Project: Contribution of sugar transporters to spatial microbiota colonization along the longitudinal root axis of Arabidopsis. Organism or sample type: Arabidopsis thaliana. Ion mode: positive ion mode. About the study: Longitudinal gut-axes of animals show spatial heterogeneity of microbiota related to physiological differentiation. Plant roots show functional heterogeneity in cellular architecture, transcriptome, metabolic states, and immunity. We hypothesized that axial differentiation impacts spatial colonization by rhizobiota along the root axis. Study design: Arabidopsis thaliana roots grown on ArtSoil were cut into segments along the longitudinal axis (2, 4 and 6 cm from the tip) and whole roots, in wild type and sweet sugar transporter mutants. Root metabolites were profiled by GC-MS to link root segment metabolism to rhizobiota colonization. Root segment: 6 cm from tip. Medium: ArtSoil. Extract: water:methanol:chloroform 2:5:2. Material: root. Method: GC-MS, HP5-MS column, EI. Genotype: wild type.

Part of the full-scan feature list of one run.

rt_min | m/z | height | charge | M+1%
13.99 | 231.113 | 3.7e3 | - | -
13.99 | 345.131 | 3.0e3 | - | -
13.99 | 333.132 | 2.0e4 | 1 | 32
13.99 | 292.129 | 1.7e4 | 1 | 31
13.99 | 129.067 | 4.9e3 | - | -
13.99 | 189.074 | 4.5e3 | - | -
14.00 | 100.074 | 8.1e3 | - | -
14.02 | 147.170 | 3.9e3 | - | -
14.03 | 218.082 | 7.2e3 | - | -
14.04 | 143.050 | 4.5e3 | - | -
14.07 | 84.027 | 4.3e3 | - | -
14.07 | 173.061 | 2.0e4 | - | -
14.07 | 89.040 | 1.6e4 | 1 | 9
14.07 | 117.068 | 6.3e3 | - | -
14.07 | 117.034 | 6.2e3 | - | -
14.07 | 141.023 | 4.7e3 | - | -
14.07 | 133.031 | 3.3e3 | - | -
14.07 | 172.094 | 1.2e4 | - | -
14.07 | 101.040 | 4.6e3 | - | -
14.07 | 245.097 | 3.5e3 | - | -
14.08 | 219.073 | 3.3e3 | - | -
14.09 | 174.109 | 5.0e3 | - | -
14.14 | 379.170 | 8.4e3 | - | -
14.14 | 207.030 | 3.0e3 | - | -
14.14 | 146.071 | 6.9e3 | - | -
14.15 | 221.081 | 5.1e3 | 1 | 24
14.15 | 116.048 | 3.3e3 | - | -
14.15 | 113.040 | 1.0e4 | - | -
14.15 | 191.087 | 8.9e3 | - | -
14.15 | 288.103 | 7.2e3 | 1 | 32
14.15 | 163.061 | 5.3e3 | - | -
14.15 | 150.048 | 4.2e3 | - | -
14.15 | 406.147 | 3.9e3 | 1 | 32
14.15 | 319.113 | 3.4e3 | - | -
14.15 | 190.076 | 3.0e3 | - | -
14.15 | 91.050 | 3.0e3 | - | -
14.16 | 231.082 | 2.9e4 | - | -
14.16 | 149.050 | 2.8e4 | - | -
14.16 | 158.044 | 2.1e4 | - | -
14.16 | 117.036 | 1.9e4 | 1 | 10
14.16 | 133.012 | 1.7e4 | - | -
14.16 | 131.034 | 1.7e4 | - | -
14.16 | 101.039 | 1.1e4 | - | -
14.16 | 176.036 | 1.0e4 | - | -
14.16 | 159.041 | 8.2e3 | - | -
14.16 | 218.083 | 7.8e3 | - | -
14.16 | 264.103 | 7.3e3 | 1 | 24
14.16 | 172.092 | 6.5e3 | - | -
14.16 | 61.011 | 5.8e3 | - | -
14.16 | 100.021 | 5.6e3 | - | -
14.16 | 72.038 | 5.3e3 | - | -
14.16 | 422.140 | 4.9e3 | 1 | 37
14.16 | 230.087 | 4.8e3 | - | -
14.16 | 272.106 | 4.8e3 | - | -
14.16 | 244.111 | 4.5e3 | - | -
14.16 | 99.026 | 4.4e3 | - | -
14.16 | 406.144 | 4.4e3 | 1 | 28
14.16 | 145.063 | 4.4e3 | - | -
14.16 | 332.098 | 4.1e3 | - | -
14.16 | 378.150 | 3.9e3 | - | -
14.16 | 233.085 | 3.8e3 | - | -
14.16 | 219.084 | 3.8e3 | - | -
14.16 | 256.078 | 3.5e3 | - | -
14.16 | 85.041 | 3.2e3 | - | -
14.16 | 229.094 | 3.2e3 | - | -
14.16 | 134.036 | 3.0e3 | - | -
14.16 | 188.088 | 3.0e3 | - | -
14.16 | 217.084 | 2.6e4 | - | -
14.16 | 143.050 | 1.6e4 | 1 | 13
14.16 | 133.049 | 1.4e4 | - | -
14.16 | 290.116 | 1.2e4 | 1 | 32
14.16 | 189.073 | 1.1e4 | - | -
14.16 | 103.054 | 8.8e3 | - | -
14.16 | 232.084 | 8.4e3 | - | -
14.16 | 156.057 | 5.9e3 | - | -
14.16 | 258.082 | 5.1e3 | - | -
14.16 | 214.087 | 4.2e3 | - | -
14.16 | 234.092 | 3.6e3 | - | -
14.16 | 132.039 | 3.5e3 | - | -
14.16 | 184.042 | 3.2e3 | - | -
14.16 | 228.073 | 3.1e3 | - | -
14.16 | 102.038 | 3.0e3 | - | -
14.16 | 305.132 | 3.0e3 | - | -
14.16 | 151.036 | 3.0e3 | - | -
14.17 | 361.159 | 3.2e3 | - | -
14.22 | 257.096 | 9.4e3 | 1 | 25
14.22 | 204.093 | 8.1e3 | - | -
14.22 | 129.032 | 3.6e3 | - | -
14.22 | 435.175 | 3.5e3 | 1 | 37
14.23 | 335.144 | 1.2e4 | 1 | 34
14.23 | 129.068 | 1.2e4 | - | -
14.23 | 243.116 | 9.9e3 | 1 | 27
14.23 | 218.097 | 8.9e3 | - | -
14.23 | 83.011 | 7.9e3 | - | -
14.23 | 219.090 | 5.8e3 | - | -
14.23 | 347.142 | 5.4e3 | 1 | 31
14.23 | 292.127 | 5.1e3 | - | -
14.23 | 271.111 | 5.0e3 | - | -
14.23 | 205.099 | 4.9e3 | - | -
14.23 | 231.115 | 4.7e3 | - | -
